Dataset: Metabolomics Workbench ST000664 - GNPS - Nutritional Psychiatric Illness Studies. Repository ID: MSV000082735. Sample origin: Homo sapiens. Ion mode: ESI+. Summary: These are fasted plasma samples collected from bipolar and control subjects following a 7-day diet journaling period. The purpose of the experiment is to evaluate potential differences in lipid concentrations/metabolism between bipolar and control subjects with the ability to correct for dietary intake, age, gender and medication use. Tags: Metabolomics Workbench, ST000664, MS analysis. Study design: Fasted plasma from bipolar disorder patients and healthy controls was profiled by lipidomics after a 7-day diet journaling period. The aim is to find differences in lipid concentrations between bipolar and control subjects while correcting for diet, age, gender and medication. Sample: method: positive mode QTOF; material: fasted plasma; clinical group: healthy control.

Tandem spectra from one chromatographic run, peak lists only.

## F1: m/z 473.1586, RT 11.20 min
116.9673 15
134.9800 3
195.0362 78
237.0829 100
279.0952 14
473.1596 18

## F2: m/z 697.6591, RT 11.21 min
59.0620 44
111.1191 1
135.1122 2
195.0308 2
397.3768 25
397.3978 13
398.3843 52
580.5445 3
582.5610 10
697.6600 100

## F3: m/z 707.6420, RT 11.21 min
59.0624 37
184.0675 1
195.0446 1
648.5911 7
707.6412 100

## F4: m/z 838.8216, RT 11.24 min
537.5231 29
551.5042 12
565.5527 100
579.5304 11
779.6009 3
821.7971 10
838.8143 39

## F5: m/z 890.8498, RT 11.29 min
575.5053 11
589.5543 17
591.5677 75
593.5861 43
603.5322 12
617.5865 55
619.6019 6
645.6141 8
873.8268 13
890.8470 100

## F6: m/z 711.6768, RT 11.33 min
59.0062 1
59.0628 48
369.3495 1
370.3593 8
711.6718 100

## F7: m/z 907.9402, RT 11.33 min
577.5134 2
578.5272 7
605.5496 27
606.5518 38
607.5670 100
608.5692 26
634.5926 7
635.5906 3
648.6190 2

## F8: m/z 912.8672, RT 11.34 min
607.5626 2
608.5690 11
609.5707 27
610.5748 34
611.5776 21
909.9498 1
912.8720 100

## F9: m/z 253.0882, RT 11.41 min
59.0632 45
88.9380 2
114.9522 2
116.9686 67
134.9785 6
152.9892 3
195.0368 100
253.0896 12

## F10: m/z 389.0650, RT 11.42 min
116.9688 30
134.9795 4
152.9900 2
195.0364 100
371.0557 18
389.0661 7

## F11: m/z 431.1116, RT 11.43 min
116.9689 14
134.9774 4
195.0364 76
237.0837 100
431.1144 12

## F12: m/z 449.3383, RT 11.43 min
59.0637 95
116.9672 5
159.1174 3
195.0359 17
195.0482 2
253.0927 4
255.0717 8
268.9997 12
391.2295 8
449.3377 100

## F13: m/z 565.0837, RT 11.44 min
116.9685 5
195.0366 28
268.9459 3
310.9945 5
329.0067 13
353.0425 4
369.8690 2
371.0545 100
565.0810 8

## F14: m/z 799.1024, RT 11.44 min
217.0178 65
393.0352 3
411.0462 100
587.0633 7
605.0765 40
781.1013 3
799.0981 26

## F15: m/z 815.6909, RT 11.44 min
184.0732 23
185.0750 1
195.0399 1
369.3514 2
427.0099 1
815.7004 100

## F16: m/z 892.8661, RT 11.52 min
577.5176 12
591.5687 26
593.5848 77
605.5505 7
619.6006 86
621.6129 7
647.6326 10
827.6636 5
875.8409 17
892.8627 100

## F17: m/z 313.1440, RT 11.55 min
59.0642 9
91.0549 96
105.0296 5
149.0224 100
205.0861 30
226.9846 5
239.0667 4
269.0413 6
296.2041 14
313.1437 29

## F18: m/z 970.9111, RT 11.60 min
599.5082 2
601.5200 9
603.5406 2
671.5566 2
671.6314 55
673.6464 57
697.6462 8
699.6690 2
953.8874 18
970.9041 100

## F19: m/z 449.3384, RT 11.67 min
59.0630 96
116.9674 5
195.0354 26
196.0372 9
197.0372 3
254.0961 6
255.0951 5
303.9745 4
391.0602 7
449.3418 100

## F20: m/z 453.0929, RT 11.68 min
217.0179 31
259.0648 100
453.0948 33

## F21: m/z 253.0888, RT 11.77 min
59.0634 44
88.9382 3
114.9526 3
116.9686 71
134.9790 6
152.9893 3
195.0367 100
253.0896 12

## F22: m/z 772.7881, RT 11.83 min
184.0738 6
279.2324 3
298.2736 4
475.5226 42
492.5516 7
517.4971 3
571.6211 5
643.6403 5
755.7628 88
772.7901 100

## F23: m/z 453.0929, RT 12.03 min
217.0178 31
259.0647 100
453.0934 32

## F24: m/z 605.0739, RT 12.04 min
217.0178 100
393.0389 2
411.0466 88
605.0811 15

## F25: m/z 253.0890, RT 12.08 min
59.0632 44
88.9379 3
114.9527 3
116.9686 72
134.9789 6
152.9895 3
195.0363 100
253.0895 12

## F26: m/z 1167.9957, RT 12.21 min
429.3724 100
430.3808 2
445.3675 33
503.4200 4
1167.9969 73

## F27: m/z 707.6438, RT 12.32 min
59.0633 39
174.1353 7
195.0358 14
630.5468 6
647.2954 6
647.8694 17
671.8072 8
689.5273 10
689.7179 8
707.6425 100

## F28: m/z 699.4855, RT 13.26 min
120.9667 1
253.2483 1
579.5318 21
601.5152 24
699.4932 100

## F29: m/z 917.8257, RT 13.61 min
59.0625 7
612.8835 1
613.8850 1
797.8911 1
822.5079 1
832.5603 1
832.5904 4
835.6317 1
835.6602 2
917.8218 100

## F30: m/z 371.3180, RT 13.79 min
59.0626 30
116.9681 46
134.9786 5
195.0358 100
232.9839 5
268.2632 8
268.9505 12
310.9959 14
329.0069 26
353.0439 10
